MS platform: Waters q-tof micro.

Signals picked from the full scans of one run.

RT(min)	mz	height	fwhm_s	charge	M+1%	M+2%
2.71	675.677	1.4e4	2	1	49	13
2.72	360.325	1.2e4	3	1	24	-
3.00	750.564	2.8e4	3	1	48	-
3.02	748.549	1.2e4	3	1	43	-
3.05	776.580	4.0e4	3	1	47	15
3.24	792.574	1.3e4	3	1	45	-
3.27	636.495	2.8e4	3	1	40	7
3.30	680.522	1.2e4	3	1	42	7
3.37	750.565	4.8e4	3	1	40	11
3.40	854.571	5.1e4	3	1	53	17
3.40	778.540	3.0e4	3	1	48	-
3.43	880.585	2.3e4	3	1	55	17
3.44	728.523	3.2e4	4	1	43	-
3.45	804.554	8.9e4	5	1	52	-
3.45	826.537	1.4e4	4	1	43	19
3.54	675.544	4.8e4	3	1	39	10
3.55	678.507	2.1e5	3	1	40	9
3.55	700.489	2.5e4	3	1	42	12
3.58	852.553	1.4e4	5	1	62	-
3.59	830.569	9.9e4	5	1	54	16
3.59	754.538	1.0e5	3	1	45	13
3.59	726.505	4.1e4	3	1	43	-
3.60	704.522	5.3e5	3	1	39	10
3.60	599.504	7.0e4	3	1	43	10
3.60	859.533	2.7e4	3	1	52	13
3.60	723.541	2.4e4	3	1	42	11
3.60	701.559	2.1e5	3	1	44	11
3.62	856.585	7.3e4	3	1	57	17
3.62	902.575	5.3e4	4	1	54	21
3.63	625.519	2.3e5	4	1	44	11
3.63	885.549	9.6e4	4	1	52	18
3.63	575.503	3.3e4	4	1	44	11
3.63	907.532	1.4e4	4	1	58	20
3.63	882.600	1.8e4	3	1	61	18
3.65	730.539	7.7e5	3	1	42	10
3.66	752.521	6.2e4	8	1	43	-
3.66	768.496	1.9e4	8	1	46	-
3.71	792.554	1.9e4	3	1	58	20
3.74	601.519	2.0e4	4	1	49	9
3.74	806.570	2.8e5	5	1	51	15
3.74	828.552	2.3e4	9	1	53	-
3.75	818.568	2.2e4	4	1	55	23
3.75	832.586	6.2e4	4	1	51	16
3.76	756.555	5.5e5	4	1	46	12
3.76	794.513	1.5e4	5	1	48	-
3.77	778.537	4.5e4	10	1	48	-
3.77	701.560	2.6e4	3	-	-	-
3.79	780.554	2.6e5	3	1	46	-
3.79	802.537	2.5e4	3	1	53	-
3.85	882.601	2.9e4	3	1	63	19
3.87	692.523	1.2e5	3	1	42	10
3.87	689.559	5.1e4	3	1	45	10
3.87	856.585	1.9e4	5	1	52	-
3.87	628.539	1.3e4	4	1	24	-
3.87	714.510	1.2e4	7	1	48	-
3.88	887.565	1.4e4	4	-	-	-
3.89	859.605	1.4e4	3	1	28	-
3.89	804.551	3.6e4	5	1	47	-
3.90	820.524	1.3e4	5	1	48	24
3.91	768.553	5.8e4	3	1	47	16
3.91	790.542	1.4e4	4	-	-	-
3.92	718.538	2.3e5	3	1	45	11
3.92	740.523	2.6e4	2	1	44	16
3.92	664.527	1.1e5	2	1	44	10
3.94	794.568	7.7e4	4	1	51	15
3.94	820.583	2.4e4	7	1	55	17
3.94	738.507	2.1e4	3	1	47	-
3.95	1194.819	8.4e4	3	1	79	33
3.96	744.554	2.0e5	9	1	45	13
3.96	740.553	3.0e4	2	1	46	-
3.97	703.573	1.5e4	3	-	-	-
3.97	764.526	4.8e4	5	1	49	-
3.97	690.543	4.4e4	4	1	44	-
3.98	766.566	4.9e4	4	1	51	-
3.99	840.554	1.4e4	2	1	56	19
4.00	782.570	3.9e5	5	1	47	-
4.00	716.559	4.3e4	3	1	45	-
4.00	740.527	2.3e4	6	-	-	-
4.00	911.565	1.3e4	3	1	57	-
4.00	369.352	2.8e4	7	1	30	-
4.00	651.535	2.6e4	3	1	55	-
4.00	933.547	1.3e4	3	1	51	-
4.01	828.552	9.6e4	3	1	54	29
4.02	806.571	1.9e6	3	1	49	24
4.02	806.858	2.2e4	1	-	-	-
4.02	844.527	1.9e4	5	1	54	-
4.04	764.551	3.4e4	3	1	49	-
4.04	858.601	7.8e4	3	1	55	18
4.05	730.539	3.5e5	4	1	42	-
4.05	884.617	3.2e4	3	1	58	18
4.05	870.543	1.4e4	5	1	54	-
4.05	832.586	9.5e5	5	1	50	15
4.05	752.525	2.4e4	7	1	46	-
4.05	653.550	2.0e4	5	1	48	-
4.06	854.568	5.1e4	6	1	52	16
4.06	601.520	2.3e4	3	1	46	11
4.06	722.513	1.4e4	4	1	50	21
4.07	778.546	3.5e4	3	1	46	-
4.07	887.565	2.6e4	4	1	53	19
4.07	904.592	1.4e4	4	1	54	32
4.07	770.570	1.3e5	4	1	46	15
4.07	627.535	7.2e4	4	1	45	11
4.11	742.573	1.4e4	5	1	47	-
4.12	734.514	1.5e4	2	1	50	-
4.14	837.550	1.9e4	5	-	-	-
4.14	788.555	1.7e4	3	1	49	-
4.14	766.573	1.7e5	3	1	47	13
4.15	792.584	5.7e4	3	1	47	-
4.15	718.541	3.5e4	3	1	40	-
4.15	836.546	1.6e4	4	-	-	-
4.15	577.520	4.7e4	5	1	39	-
4.16	790.540	1.7e5	4	1	50	-
4.16	764.524	1.4e5	3	1	47	-
4.16	728.522	3.2e4	4	1	43	-
4.17	653.551	3.1e4	3	1	49	14
4.17	863.567	1.8e4	6	-	-	-
4.17	909.548	1.6e4	3	1	52	-
4.17	913.582	1.5e4	3	1	51	18
4.18	627.536	5.7e5	3	1	42	10
4.18	603.536	5.2e4	6	-	-	-
4.18	706.540	3.0e6	3	1	40	10
4.18	887.566	2.2e5	2	1	51	16
4.18	904.592	1.1e5	3	1	52	16
4.18	706.810	6.2e4	2	1	2	-
4.18	706.966	2.9e4	2	1	3	-
4.19	184.074	3.1e4	11	1	6	-
4.19	703.576	8.5e5	3	1	41	10
4.19	604.539	2.2e4	6	-	-	-
4.19	862.627	1.7e4	3	1	64	14
4.20	748.530	1.2e4	6	-	-	-
4.21	722.512	4.7e4	3	1	47	13
4.21	782.571	1.5e6	3	1	46	12
4.21	808.586	1.0e6	5	1	48	13
4.21	492.478	6.9e4	3	1	39	7
4.22	834.601	2.0e5	5	1	52	17
4.23	732.555	3.9e6	9	1	49	12
4.23	732.830	1.1e5	3	-	-	-
4.23	732.988	5.5e4	2	1	15	-
4.23	733.061	2.4e4	2	-	-	-
4.24	678.544	1.2e4	3	1	40	-
4.25	758.722	1.6e4	2	1	9	-
4.26	759.012	2.6e4	2	1	8	-
4.26	790.571	1.2e5	3	1	49	-
4.26	816.587	2.9e4	4	1	52	18
4.26	518.493	2.0e5	2	1	37	7
4.26	536.504	3.3e4	2	1	39	9
4.27	577.520	2.4e5	3	1	38	9
4.27	749.533	3.8e4	3	1	44	13
4.27	780.556	6.1e4	7	1	47	-
4.27	766.556	2.7e4	3	-	-	-
4.28	705.566	1.2e4	3	-	-	-
4.29	754.540	6.2e4	7	1	48	-
4.31	846.604	1.2e4	3	1	47	17
4.32	820.589	1.9e4	3	1	49	-
4.34	758.571	3.2e6	9	1	48	12
4.34	758.852	6.8e4	4	-	-	-
4.34	759.013	3.1e4	3	1	9	-
4.36	784.586	1.6e6	5	1	47	13
4.36	740.524	2.3e5	3	1	44	17
4.36	599.504	1.5e4	3	1	41	12
4.37	792.585	5.6e5	3	1	49	14
4.37	818.607	1.3e5	3	1	51	16
4.38	770.569	2.0e4	5	1	45	13
4.38	766.539	4.7e5	4	1	46	14
4.38	690.507	8.6e4	3	1	40	11
4.38	762.524	1.3e4	4	-	-	-
4.38	700.572	1.6e5	2	1	43	12
4.38	682.562	1.6e5	2	1	43	11
4.38	538.520	2.8e4	2	1	40	8
4.38	625.520	2.2e4	4	1	47	-
4.38	788.528	1.8e4	4	1	49	-
4.39	520.509	3.2e4	3	1	39	7
4.39	720.554	1.2e5	3	1	41	28
4.39	704.560	2.2e4	3	-	-	-
4.39	808.586	2.3e5	5	1	50	-
4.39	838.561	1.4e4	16	-	-	-
4.39	575.505	1.3e4	4	1	46	-
4.40	796.586	5.3e4	4	1	49	13
4.40	860.617	3.3e4	4	1	56	-
4.40	716.533	2.4e5	3	1	44	12
4.42	629.551	7.1e4	3	1	45	11
4.42	518.494	4.6e4	2	1	37	-
4.42	889.582	2.9e4	3	1	55	18
4.42	906.608	1.5e4	3	1	55	18
4.43	748.529	8.9e5	2	1	44	12
4.43	774.544	1.9e5	4	1	51	14
4.43	705.591	1.8e5	2	1	42	10
4.43	770.513	2.6e4	3	1	51	14
4.43	607.510	1.4e4	3	1	49	11
4.45	886.634	1.2e4	5	1	64	-
4.46	766.571	3.8e5	3	1	47	-
4.46	778.541	2.1e4	3	1	50	-
4.46	788.543	1.8e4	8	1	52	-
4.46	690.534	8.2e4	2	1	41	-
4.46	806.569	3.7e4	4	1	49	-
4.46	769.582	1.8e4	3	-	-	-
4.48	690.520	6.3e4	1	-	-	-
4.48	810.602	7.9e5	4	1	48	13
4.49	720.556	8.0e5	3	1	40	10
4.49	848.614	1.3e4	3	1	49	16
